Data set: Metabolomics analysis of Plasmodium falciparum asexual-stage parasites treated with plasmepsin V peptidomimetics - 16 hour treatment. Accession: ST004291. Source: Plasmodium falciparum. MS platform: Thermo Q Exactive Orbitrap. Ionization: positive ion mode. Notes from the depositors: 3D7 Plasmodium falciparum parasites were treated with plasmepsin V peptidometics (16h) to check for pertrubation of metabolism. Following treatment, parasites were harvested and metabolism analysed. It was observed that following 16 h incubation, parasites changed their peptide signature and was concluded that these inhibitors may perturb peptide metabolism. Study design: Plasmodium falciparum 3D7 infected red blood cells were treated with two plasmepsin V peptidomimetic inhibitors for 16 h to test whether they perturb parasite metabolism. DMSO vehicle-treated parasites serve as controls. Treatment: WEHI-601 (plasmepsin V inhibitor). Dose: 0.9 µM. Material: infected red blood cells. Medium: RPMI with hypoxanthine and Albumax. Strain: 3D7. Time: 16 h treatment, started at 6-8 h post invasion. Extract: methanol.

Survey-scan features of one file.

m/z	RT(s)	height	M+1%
130.086	1358	3.2e5	-
169.095	1358	1.6e5	8
226.086	1358	7.7e4	17
225.052	1358	4.2e4	-
244.097	1359	3.4e4	-
175.131	1442	4.3e4	-
175.139	1442	3.6e4	-
175.103	1443	5.0e4	-
254.092	1445	3.9e4	-
197.101	1446	5.4e4	-
176.116	1447	8.2e4	-
211.107	1458	4.2e4	-
257.152	1503	6.7e4	-
321.939	1596	3.5e4	-
130.933	1612	4.2e4	-
196.133	1614	3.8e4	-
97.991	1615	1.3e5	-
302.868	1634	4.1e4	-
236.897	1634	3.7e4	-
162.929	1635	1.4e5	-
177.091	1635	5.6e4	-
202.921	1637	1.8e5	-
159.117	1637	3.6e4	-
268.190	1639	1.7e5	17
268.893	1640	1.9e5	-
374.857	1640	1.1e5	-
352.875	1640	5.7e4	-
440.829	1640	4.3e4	-
308.885	1642	1.1e5	-
414.849	1642	5.2e4	-
292.908	1642	3.8e4	-
334.864	1642	3.8e4	-
546.794	1643	4.7e4	-
480.821	1644	4.4e4	-
274.934	1644	3.2e4	-
358.917	1645	7.9e4	-
252.928	1645	6.2e4	-
212.936	1645	3.2e4	-
340.247	1647	1.7e5	-
552.810	1647	3.5e4	-
183.065	1649	1.2e5	11
203.106	1649	6.6e4	-
317.172	1649	5.9e4	-
239.127	1650	1.5e5	15
165.054	1650	1.0e5	-
221.117	1650	7.9e4	-
413.790	1650	7.2e4	42
238.144	1650	3.7e4	-
312.217	1651	9.5e4	18
259.190	1651	4.3e4	-
162.099	1651	3.2e4	-
415.245	1652	4.7e4	-
527.374	1652	4.1e4	-
124.097	1652	3.4e4	-
351.584	1653	1.2e5	-
412.796	1653	9.8e4	-
277.179	1653	7.7e4	26
459.272	1653	5.4e4	-
503.297	1653	4.8e4	-
213.185	1653	4.6e4	-
724.568	1654	4.6e4	-
196.954	1654	4.5e4	-
251.200	1654	4.3e4	-
526.373	1655	1.9e5	94
161.096	1655	1.9e5	-
413.287	1655	1.4e5	-
227.213	1655	1.4e5	-
227.144	1655	9.7e4	-
290.186	1655	9.2e4	-
610.863	1655	7.9e4	-
284.222	1655	7.0e4	-
363.289	1655	6.6e4	-
330.008	1655	6.6e4	-
328.011	1655	6.5e4	-
350.267	1655	6.1e4	-
382.780	1655	5.9e4	-
151.096	1655	5.7e4	-
135.117	1655	5.4e4	-
121.072	1655	3.6e4	-
294.206	1656	2.2e5	-
277.199	1656	1.6e5	-
428.890	1656	1.0e5	-
316.284	1656	8.7e4	-
172.169	1656	8.2e4	-
230.174	1656	6.3e4	-
185.042	1656	3.9e4	-
234.206	1656	3.8e4	-
579.866	1656	3.2e4	-
451.907	1657	6.8e4	-
434.882	1657	6.3e4	-
326.280	1657	6.3e4	-
286.958	1657	5.7e4	-
172.133	1657	4.9e4	-
218.183	1657	4.0e4	-
200.173	1658	9.0e4	-
445.917	1658	8.9e4	-
195.122	1658	8.5e4	-
197.153	1658	7.2e4	-
173.128	1658	3.5e4	-
402.882	1659	1.0e5	-
694.847	1659	7.5e4	-
800.808	1659	7.0e4	-
302.565	1659	3.7e4	-
299.220	1659	3.4e4	-
340.880	1659	2.1e5	-
380.900	1659	8.7e4	-
224.164	1659	8.5e4	-
213.148	1659	8.1e4	-
486.867	1659	8.0e4	-
240.159	1659	7.4e4	-
247.226	1659	7.3e4	-
215.164	1659	6.7e4	-
169.122	1659	3.9e4	-
209.153	1660	2.3e5	-
177.054	1660	1.8e5	-
432.884	1660	1.6e5	-
446.845	1660	1.3e5	-
632.847	1660	1.3e5	-
241.215	1660	4.7e4	-
621.854	1660	4.4e4	-
156.113	1660	3.2e4	-
167.034	1661	1.7e5	-
548.865	1661	1.1e5	-
570.846	1661	7.7e4	-
239.200	1661	7.3e4	-
183.078	1661	7.1e4	-
273.184	1661	7.1e4	-
267.194	1661	6.9e4	-
111.044	1661	6.8e4	-
153.091	1661	6.3e4	-
214.090	1662	3.3e5	-
464.881	1662	1.4e5	-
253.191	1662	8.4e4	-
716.830	1662	4.5e4	-
705.838	1662	4.5e4	-
207.158	1662	3.9e4	-
332.258	1662	3.9e4	-
225.148	1662	3.9e4	-
212.164	1663	1.3e5	-
430.887	1664	1.9e5	-
447.915	1664	1.5e5	-
191.179	1664	1.1e5	-
248.163	1664	1.1e5	-
340.424	1664	1.1e5	-
453.597	1664	9.8e4	-
223.169	1664	7.3e4	-
181.122	1664	6.2e4	-
159.157	1664	3.7e4	-
227.139	1665	2.2e5	-
111.117	1665	1.9e5	-
208.169	1665	1.5e5	-
380.874	1665	1.4e5	-
251.164	1665	1.4e5	-
216.232	1665	1.2e5	-
144.138	1665	4.4e4	-
242.174	1666	2.2e5	-
194.154	1666	2.0e5	-
526.373	1666	2.0e5	-
313.142	1666	1.5e5	-
272.258	1666	1.3e5	-
396.333	1666	8.6e4	-
210.168	1666	6.1e4	-
92.044	1666	5.1e4	-
324.215	1667	2.5e5	-
171.112	1667	1.6e5	-
616.177	1667	1.5e5	-
360.180	1667	1.2e5	-
195.101	1668	2.8e5	-
498.341	1668	2.3e5	-
340.175	1669	2.2e5	-
227.129	1669	1.7e5	-
449.911	1669	1.3e5	-
163.075	1669	1.2e5	-
277.730	1669	1.1e5	-
217.096	1669	9.9e4	-
435.331	1670	2.8e5	-
179.106	1670	2.3e5	-
227.084	1670	9.7e4	-
228.195	1670	8.2e4	-
156.102	1670	7.9e4	-
244.227	1671	1.3e5	-
207.159	1671	1.1e5	-
432.886	1671	1.0e5	-
227.261	1671	8.4e4	-
129.127	1672	2.6e5	-
318.899	1672	2.5e5	-
430.886	1672	1.2e5	-
273.184	1672	8.5e4	-
226.180	1673	2.9e5	-
171.149	1673	2.8e5	-
191.164	1673	2.3e5	-
296.917	1673	2.2e5	-
129.102	1673	2.0e5	-
172.169	1673	1.2e5	-
142.122	1673	3.0e5	-
383.216	1673	2.5e5	-
205.086	1673	2.3e5	-
143.118	1673	2.2e5	-
210.149	1673	1.1e5	-
331.001	1674	2.9e5	-
